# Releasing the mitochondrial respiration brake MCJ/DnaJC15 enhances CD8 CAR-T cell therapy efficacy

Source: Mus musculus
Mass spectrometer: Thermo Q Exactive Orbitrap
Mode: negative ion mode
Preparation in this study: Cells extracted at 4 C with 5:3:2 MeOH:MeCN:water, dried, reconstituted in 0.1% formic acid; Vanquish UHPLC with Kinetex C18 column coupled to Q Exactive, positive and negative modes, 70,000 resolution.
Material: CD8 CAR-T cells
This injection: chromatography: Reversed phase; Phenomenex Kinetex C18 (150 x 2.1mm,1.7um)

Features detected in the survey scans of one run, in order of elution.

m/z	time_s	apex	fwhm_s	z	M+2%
275.114	225	1.3e5	2	-	-
830.519	225	1.3e5	4	-	-
125.024	225	1.3e5	6	-	-
132.030	225	1.2e5	2	-	-
217.072	225	1.2e5	3	-	-
201.113	225	1.2e5	5	-	-
133.051	225	1.1e5	2	-	-
179.035	225	1.0e5	4	-	-
810.493	225	1.0e5	3	-	-
832.514	225	9.9e4	1	-	-
231.124	225	8.5e4	2	-	-
137.024	225	8.4e4	4	-	-
100.004	225	8.2e4	8	-	-
301.129	225	8.0e4	4	-	-
604.362	225	7.7e4	3	-	-
159.103	225	7.3e4	5	-	-
313.114	225	7.2e4	6	-	-
747.518	225	6.6e4	5	-	-
826.561	225	6.3e4	3	-	-
561.438	225	6.0e4	5	-	-
760.514	225	4.6e5	2	1	-
758.498	225	4.5e5	2	1	-
806.498	225	3.9e5	2	1	-
403.325	225	3.2e5	3	-	-
784.514	225	3.1e5	2	1	-
802.561	225	3.1e5	3	1	-
808.513	225	2.8e5	2	1	-
761.581	225	2.5e5	6	1	-
790.503	225	2.4e5	2	1	-
804.577	225	2.4e5	3	1	-
160.936	225	2.2e5	4	-	-
812.509	225	2.1e5	3	1	-
747.566	225	2.1e5	3	1	-
796.514	225	2.1e5	3	1	-
154.966	225	1.9e5	2	-	-
347.135	225	1.6e5	2	-	-
389.293	225	1.6e5	6	-	-
830.592	225	1.6e5	3	1	-
203.056	225	1.3e5	3	-	-
134.047	225	1.3e5	4	-	-
352.080	225	1.1e5	1	-	-
389.273	225	1.1e5	4	-	-
840.576	225	1.1e5	2	-	-
576.331	225	9.7e4	3	-	-
574.315	225	9.4e4	2	-	-
189.059	225	9.1e4	3	-	-
145.087	225	9.1e4	5	-	-
590.347	225	8.4e4	3	-	-
562.352	225	7.7e4	2	-	-
315.145	225	7.7e4	4	-	-
377.086	225	5.1e5	1	-	-
298.070	225	4.7e5	1	-	-
816.576	225	3.7e5	4	1	-
880.511	225	3.3e5	26	-	-
341.109	225	2.7e5	2	-	-
818.592	225	2.2e5	5	1	-
387.114	225	2.1e5	2	-	-
340.117	225	2.0e5	2	-	-
401.130	225	2.0e5	2	-	-
280.059	225	1.8e5	1	-	-
916.556	225	1.8e5	2	1	-
844.607	225	1.7e5	3	1	-
564.331	225	1.6e5	5	-	-
863.504	225	1.5e5	6	-	-
366.096	225	1.5e5	2	-	-
792.576	225	1.2e5	3	-	-
882.508	225	1.2e5	3	-	-
211.127	225	1.2e5	3	-	-
687.578	225	1.1e5	3	-	-
324.085	225	1.1e5	1	-	-
842.592	225	1.1e5	3	1	-
888.518	225	1.0e5	6	-	-
546.320	225	9.9e4	4	-	-
906.531	225	9.3e4	4	-	-
540.273	225	8.8e4	2	-	-
790.560	225	8.7e4	2	-	-
630.338	225	7.2e4	2	-	-
864.518	225	6.1e4	2	-	-
122.072	226	4.1e5	2	-	-
930.571	226	2.3e5	2	1	-
910.545	226	2.2e5	2	1	-
898.545	226	2.0e5	3	1	-
228.125	226	1.8e5	3	-	-
312.085	226	1.6e5	1	-	-
896.530	226	1.6e5	2	-	-
628.339	226	1.5e5	4	-	-
914.540	226	1.5e5	3	1	-
205.110	226	1.4e5	1	-	-
291.158	226	1.4e5	1	-	-
352.202	226	1.3e5	4	-	-
784.477	226	1.2e5	2	-	-
918.570	226	1.1e5	2	-	-
164.083	226	1.0e5	3	-	-
305.173	226	9.5e4	1	-	-
730.430	226	8.5e4	5	-	-
646.373	226	8.1e4	5	-	-
694.430	226	3.1e5	4	1	-
912.561	226	3.0e5	2	1	-
744.446	226	2.6e5	3	1	-
928.556	226	2.2e5	2	1	-
578.347	226	2.1e5	4	-	-
694.394	226	1.9e5	6	1	-
964.577	226	1.3e5	1	-	-
920.550	226	1.3e5	2	1	-
950.561	226	9.9e4	3	-	-
698.441	226	8.5e4	1	-	-
828.576	226	8.1e4	3	-	-
144.923	226	6.9e4	2	-	-
746.462	226	6.8e4	4	-	-
170.046	226	5.9e4	2	-	-
680.415	226	5.6e5	5	1	-
666.399	226	4.6e5	6	1	-
484.364	226	4.5e5	5	1	-
450.359	226	3.9e5	2	1	-
758.462	226	3.1e5	3	1	-
624.352	226	3.0e5	6	1	-
708.446	226	3.0e5	5	1	-
678.399	226	2.9e5	6	-	-
173.082	226	2.8e5	4	-	-
436.343	226	2.7e5	2	1	-
422.328	226	2.2e5	2	1	-
720.410	226	1.9e5	5	-	-
708.410	226	1.8e5	7	1	-
732.446	226	1.5e5	5	-	-
718.430	226	1.4e5	5	1	-
734.426	226	1.3e5	5	1	-
936.545	226	1.3e5	3	1	-
762.420	226	1.1e5	5	-	-
902.540	226	9.8e4	6	1	-
736.441	226	9.7e4	4	-	-
722.426	226	9.7e4	5	-	-
748.441	226	9.4e4	5	-	-
776.436	226	9.3e4	5	-	-
424.343	226	9.0e4	4	-	-
720.446	226	8.7e4	6	-	-
770.462	226	6.8e4	4	-	-
802.451	226	6.1e4	2	-	-
711.428	226	6.0e4	7	-	-
271.119	226	5.9e4	4	-	-
70.930	226	5.1e4	4	-	-
72.487	226	5.0e4	4	-	-
187.098	227	4.9e5	4	-	-
470.349	227	2.8e5	4	-	-
734.461	227	5.4e4	2	-	-
145.051	227	3.5e5	2	-	-
223.020	227	7.1e4	2	-	-
102.957	227	5.3e4	1	-	-
112.986	227	5.9e5	2	-	-
203.092	227	2.2e5	3	-	-
219.087	227	2.0e5	7	-	-
315.181	227	1.4e5	2	-	-
75.009	227	1.3e5	4	-	-
146.966	227	9.5e4	1	-	-
199.098	227	9.3e4	6	-	-
173.118	227	9.2e4	4	-	-
215.129	227	8.9e4	1	-	-
156.991	227	6.8e4	3	-	-
227.093	227	5.0e4	1	-	-
171.103	227	3.3e5	2	-	-
343.213	227	1.6e5	1	-	-
601.323	227	1.3e5	1	-	-
243.160	227	1.1e5	1	-	-
229.144	227	1.1e5	3	-	-
471.352	227	7.9e4	4	-	-
187.134	227	7.6e4	2	-	-
219.124	227	6.7e4	3	-	-
183.103	227	6.3e4	2	-	-
161.082	227	5.9e4	2	-	-
245.139	227	5.3e4	4	-	-
213.113	227	5.2e4	1	-	-
149.061	227	5.0e4	3	-	-
277.144	228	2.3e5	1	-	-
185.118	228	1.2e5	2	-	-
242.176	228	1.1e5	1	-	-
241.144	228	9.7e4	2	-	-
265.148	228	9.2e4	3	-	-
199.134	228	8.1e4	3	-	-
458.349	228	7.4e4	4	-	-
584.384	228	6.1e4	5	-	-
238.892	228	3.3e5	2	-	-
679.403	228	9.0e4	6	-	-
670.394	228	7.8e4	5	-	-
215.165	228	7.0e4	2	-	-
734.388	228	6.7e4	5	-	-
225.099	228	6.4e4	2	-	-
720.373	228	6.2e4	4	-	-
724.405	228	5.8e4	6	-	-
317.161	228	5.8e4	4	-	-
161.046	228	1.9e5	49	-	-
706.394	228	1.8e5	6	1	-
213.150	228	1.8e5	2	-	-
205.072	228	1.2e5	4	-	-
648.352	228	1.2e5	2	-	-
311.169	228	1.2e5	1	-	-
173.009	228	7.9e4	9	-	-
313.239	228	7.8e4	2	-	-
748.404	228	7.8e4	4	-	-
88.040	228	6.8e4	4	-	-
339.040	228	6.6e4	2	-	-
138.971	228	6.5e4	7	-	-
